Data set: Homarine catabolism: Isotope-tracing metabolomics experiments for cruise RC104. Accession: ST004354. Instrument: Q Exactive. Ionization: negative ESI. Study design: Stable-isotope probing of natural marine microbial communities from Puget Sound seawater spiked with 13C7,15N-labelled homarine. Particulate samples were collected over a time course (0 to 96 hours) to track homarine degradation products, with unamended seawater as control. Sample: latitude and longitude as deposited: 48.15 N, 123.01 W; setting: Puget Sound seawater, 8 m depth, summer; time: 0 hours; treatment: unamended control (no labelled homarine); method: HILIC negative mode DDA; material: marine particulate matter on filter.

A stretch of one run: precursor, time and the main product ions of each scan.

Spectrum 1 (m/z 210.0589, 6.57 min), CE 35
TRACE (≤ 4 %):
146.0965 156.0558
MINOR (4–15 %):
63.9613 92.0494 61.9872 183.0669
MAJOR (15–50 %):
64.9691
DOMINANT (> 50 %):
210.0591 141.0006 156.0117

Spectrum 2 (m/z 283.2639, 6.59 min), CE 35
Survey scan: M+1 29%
TRACE (≤ 4 %):
189.1026
DOMINANT (> 50 %):
283.2641

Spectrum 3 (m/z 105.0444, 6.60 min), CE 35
TRACE (≤ 4 %):
59.9953 78.0334 79.0004
MINOR (4–15 %):
87.9241 65.0133
MAJOR (15–50 %):
64.0180
DOMINANT (> 50 %):
105.0446

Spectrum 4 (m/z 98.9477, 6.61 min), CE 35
TRACE (≤ 4 %):
82.9528 55.0399
DOMINANT (> 50 %):
98.9478

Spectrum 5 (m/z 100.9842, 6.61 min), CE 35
MAJOR (15–50 %):
84.9498 82.0984
DOMINANT (> 50 %):
56.9945 74.9925 60.9919 58.0285

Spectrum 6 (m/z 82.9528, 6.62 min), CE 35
MINOR (4–15 %):
66.9580
DOMINANT (> 50 %):
82.9529

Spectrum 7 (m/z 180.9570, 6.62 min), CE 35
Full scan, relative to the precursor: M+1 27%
TRACE (≤ 4 %):
180.9576
MINOR (4–15 %):
61.9871 95.9748 78.9578 80.9156
MAJOR (15–50 %):
140.9645 158.9751
DOMINANT (> 50 %):
74.9926

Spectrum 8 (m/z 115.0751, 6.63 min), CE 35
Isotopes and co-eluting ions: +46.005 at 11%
MINOR (4–15 %):
71.0126 71.0489 59.0125 97.9300 74.9926 57.9303
MAJOR (15–50 %):
73.0394
DOMINANT (> 50 %):
115.0753

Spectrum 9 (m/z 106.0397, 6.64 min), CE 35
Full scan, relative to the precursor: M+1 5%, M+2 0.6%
TRACE (≤ 4 %):
79.0289
MINOR (4–15 %):
65.0133 64.0180 59.9953
DOMINANT (> 50 %):
106.0398

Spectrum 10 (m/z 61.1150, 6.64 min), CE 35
DOMINANT (> 50 %):
60.9918

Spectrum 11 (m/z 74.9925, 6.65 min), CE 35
TRACE (≤ 4 %):
61.5888 71.9073
MINOR (4–15 %):
59.9660
DOMINANT (> 50 %):
74.9926

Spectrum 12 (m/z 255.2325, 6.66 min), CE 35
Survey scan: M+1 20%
DOMINANT (> 50 %):
255.2328

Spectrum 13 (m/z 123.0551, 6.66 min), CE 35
MINOR (4–15 %):
59.9840 65.0133 95.0600 93.9135 99.1009 82.0489 72.9664 63.9626
MAJOR (15–50 %):
56.9946 82.0285 64.0180 58.0286
DOMINANT (> 50 %):
81.0446 123.0553

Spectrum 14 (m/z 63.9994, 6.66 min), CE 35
TRACE (≤ 4 %):
63.9613 63.9629
MAJOR (15–50 %):
63.9994
DOMINANT (> 50 %):
63.9914

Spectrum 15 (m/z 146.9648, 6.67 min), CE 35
DOMINANT (> 50 %):
61.9871

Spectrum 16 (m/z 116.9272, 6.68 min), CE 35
TRACE (≤ 4 %):
90.0085 73.0282 71.0490
MAJOR (15–50 %):
99.9245
DOMINANT (> 50 %):
116.9273

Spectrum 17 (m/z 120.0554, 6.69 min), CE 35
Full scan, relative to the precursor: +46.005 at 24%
TRACE (≤ 4 %):
103.9191 65.9973 93.0448 102.9050
MINOR (4–15 %):
61.9871 79.0289
DOMINANT (> 50 %):
120.0556

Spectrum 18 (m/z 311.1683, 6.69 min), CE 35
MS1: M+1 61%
TRACE (≤ 4 %):
218.2731 184.0193 166.0536 56.9945 82.9528 176.7882 61.9872 222.9688 104.9257 102.8814 101.0015 63.0025
MINOR (4–15 %):
188.9387 204.9125 206.9493
MAJOR (15–50 %):
183.0116
DOMINANT (> 50 %):
311.1687

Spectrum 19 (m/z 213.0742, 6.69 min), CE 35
TRACE (≤ 4 %):
93.0527 141.0006 92.0494 136.0428 157.0153 156.0116 137.0462 148.1123 65.9684 146.0966 66.9649
MINOR (4–15 %):
149.1156 63.9612 147.0999 142.0042
MAJOR (15–50 %):
64.9691
DOMINANT (> 50 %):
213.0781

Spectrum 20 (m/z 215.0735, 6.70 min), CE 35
TRACE (≤ 4 %):
142.9962 93.0527 138.0386 66.9733 159.0108 92.0493 158.0075 139.0419 148.9608 96.9586 172.0027 171.1013
MINOR (4–15 %):
149.1155 65.9570 147.0999 143.9997 144.0078
MAJOR (15–50 %):
66.9648
DOMINANT (> 50 %):
215.0736

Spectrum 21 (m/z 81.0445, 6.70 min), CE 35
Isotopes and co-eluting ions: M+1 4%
MINOR (4–15 %):
64.0180
MAJOR (15–50 %):
65.0133
DOMINANT (> 50 %):
81.0445

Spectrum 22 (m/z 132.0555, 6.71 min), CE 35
TRACE (≤ 4 %):
75.9952 96.0129
MINOR (4–15 %):
93.0001 64.0180 77.0133
MAJOR (15–50 %):
105.0446 81.0445 65.0133
DOMINANT (> 50 %):
132.0556 91.0289 67.0289

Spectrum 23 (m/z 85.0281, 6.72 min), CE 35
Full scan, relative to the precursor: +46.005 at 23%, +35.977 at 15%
MINOR (4–15 %):
53.9572
DOMINANT (> 50 %):
85.0283 68.9551

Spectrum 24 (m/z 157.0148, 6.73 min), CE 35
TRACE (≤ 4 %):
89.0131 113.0594 91.0288
MINOR (4–15 %):
74.9925 65.0133 134.0226 115.0291 79.9799 78.9720
MAJOR (15–50 %):
90.9701 92.0493 130.0400
DOMINANT (> 50 %):
157.0152 93.0526

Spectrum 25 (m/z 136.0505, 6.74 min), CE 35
MAJOR (15–50 %):
65.0132 106.0396 109.0395 96.0316 65.9973 95.0237 64.9689 63.9611 72.8928 112.9805 67.0289 68.0127 61.9870 119.1415
DOMINANT (> 50 %):
136.0507 118.0398

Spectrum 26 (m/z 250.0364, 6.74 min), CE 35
MAJOR (15–50 %):
210.0737 61.9872 72.0913 69.9413 88.9099
DOMINANT (> 50 %):
166.0533

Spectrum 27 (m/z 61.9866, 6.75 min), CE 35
MAJOR (15–50 %):
61.9951
DOMINANT (> 50 %):
61.9871

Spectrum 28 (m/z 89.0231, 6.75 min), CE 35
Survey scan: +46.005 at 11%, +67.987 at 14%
TRACE (≤ 4 %):
87.0074 59.0745 51.9704
DOMINANT (> 50 %):
89.0232

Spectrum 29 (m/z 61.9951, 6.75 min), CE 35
MAJOR (15–50 %):
61.9951
DOMINANT (> 50 %):
61.9871

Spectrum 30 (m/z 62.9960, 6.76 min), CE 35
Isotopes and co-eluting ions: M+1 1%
TRACE (≤ 4 %):
60.9919
DOMINANT (> 50 %):
62.9961

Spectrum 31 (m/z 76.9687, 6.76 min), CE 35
TRACE (≤ 4 %):
59.9661
MINOR (4–15 %):
59.9841
DOMINANT (> 50 %):
76.9688

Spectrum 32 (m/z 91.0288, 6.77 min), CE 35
TRACE (≤ 4 %):
59.0127 59.9661 72.9989 52.9832
MINOR (4–15 %):
64.0181 75.9610
MAJOR (15–50 %):
74.9895 50.0024
DOMINANT (> 50 %):
91.0290

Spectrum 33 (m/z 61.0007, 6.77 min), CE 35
DOMINANT (> 50 %):
60.9919

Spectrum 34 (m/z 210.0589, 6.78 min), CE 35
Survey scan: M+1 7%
TRACE (≤ 4 %):
156.0558 61.9871 146.0965
MINOR (4–15 %):
64.9690 63.9612 92.0493 183.0668
DOMINANT (> 50 %):
210.0588 141.0005 156.0115

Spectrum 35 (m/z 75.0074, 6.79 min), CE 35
MAJOR (15–50 %):
59.9660
DOMINANT (> 50 %):
75.0075

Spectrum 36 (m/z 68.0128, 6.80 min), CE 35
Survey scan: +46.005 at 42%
TRACE (≤ 4 %):
65.9972
MAJOR (15–50 %):
50.0024
DOMINANT (> 50 %):
68.0129

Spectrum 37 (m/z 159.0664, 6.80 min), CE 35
TRACE (≤ 4 %):
76.9900 59.0124 57.0332
MINOR (4–15 %):
74.9926 93.0525 115.0752 90.0084 119.0479 85.0282 91.0290 97.0646
MAJOR (15–50 %):
159.0662 61.9871 132.0558 65.0133 106.0398 118.9407 118.0402
DOMINANT (> 50 %):
78.9176

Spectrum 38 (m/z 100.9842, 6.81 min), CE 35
MINOR (4–15 %):
56.9960
MAJOR (15–50 %):
60.9919 58.0285 84.9500 59.0317 60.0734 61.9217 70.0276
DOMINANT (> 50 %):
56.9946 74.9925

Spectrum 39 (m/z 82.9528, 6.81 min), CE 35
MINOR (4–15 %):
66.9580
DOMINANT (> 50 %):
82.9529

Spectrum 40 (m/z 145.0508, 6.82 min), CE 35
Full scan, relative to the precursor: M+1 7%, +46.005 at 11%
MINOR (4–15 %):
77.0133 100.9248 64.0181 75.9137 88.8773
MAJOR (15–50 %):
145.0509
DOMINANT (> 50 %):
118.0399

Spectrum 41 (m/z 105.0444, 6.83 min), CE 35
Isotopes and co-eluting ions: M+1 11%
TRACE (≤ 4 %):
59.9953
MINOR (4–15 %):
87.9241 65.0132
MAJOR (15–50 %):
64.0181
DOMINANT (> 50 %):
105.0446

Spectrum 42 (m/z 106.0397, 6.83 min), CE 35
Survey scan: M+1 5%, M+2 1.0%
TRACE (≤ 4 %):
104.0673
MINOR (4–15 %):
65.0133 64.0180 59.9953
DOMINANT (> 50 %):
106.0398

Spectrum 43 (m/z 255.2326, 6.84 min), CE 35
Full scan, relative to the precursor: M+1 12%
DOMINANT (> 50 %):
255.2328

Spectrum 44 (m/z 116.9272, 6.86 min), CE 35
TRACE (≤ 4 %):
90.0086 73.0283
MAJOR (15–50 %):
99.9246
DOMINANT (> 50 %):
116.9274

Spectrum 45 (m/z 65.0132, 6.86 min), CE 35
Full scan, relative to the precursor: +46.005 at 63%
TRACE (≤ 4 %):
64.0054 64.9691
DOMINANT (> 50 %):
65.0133

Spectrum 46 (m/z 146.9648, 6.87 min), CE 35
DOMINANT (> 50 %):
61.9871

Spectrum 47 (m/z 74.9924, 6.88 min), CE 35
TRACE (≤ 4 %):
59.9660 72.9918 63.9964
DOMINANT (> 50 %):
74.9925

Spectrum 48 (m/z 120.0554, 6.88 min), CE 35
TRACE (≤ 4 %):
65.0133 79.0288 103.9190 105.0320 84.9019 100.1373
MINOR (4–15 %):
61.9871
DOMINANT (> 50 %):
120.0555

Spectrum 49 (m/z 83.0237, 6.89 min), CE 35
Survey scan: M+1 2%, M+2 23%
MINOR (4–15 %):
66.9580
DOMINANT (> 50 %):
83.0238

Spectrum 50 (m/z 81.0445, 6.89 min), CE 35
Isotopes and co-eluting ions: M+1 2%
MINOR (4–15 %):
64.0180
MAJOR (15–50 %):
65.0133
DOMINANT (> 50 %):
81.0446

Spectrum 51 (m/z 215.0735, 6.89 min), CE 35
TRACE (≤ 4 %):
93.0527 142.9965 138.0386 92.0492 159.0107 139.0419 148.9610 158.0074 175.0103 94.0365 172.0030 64.9690 171.1014
MINOR (4–15 %):
149.1155 65.9570 147.0999 143.9999 144.0080
MAJOR (15–50 %):
66.9649
DOMINANT (> 50 %):
215.0737
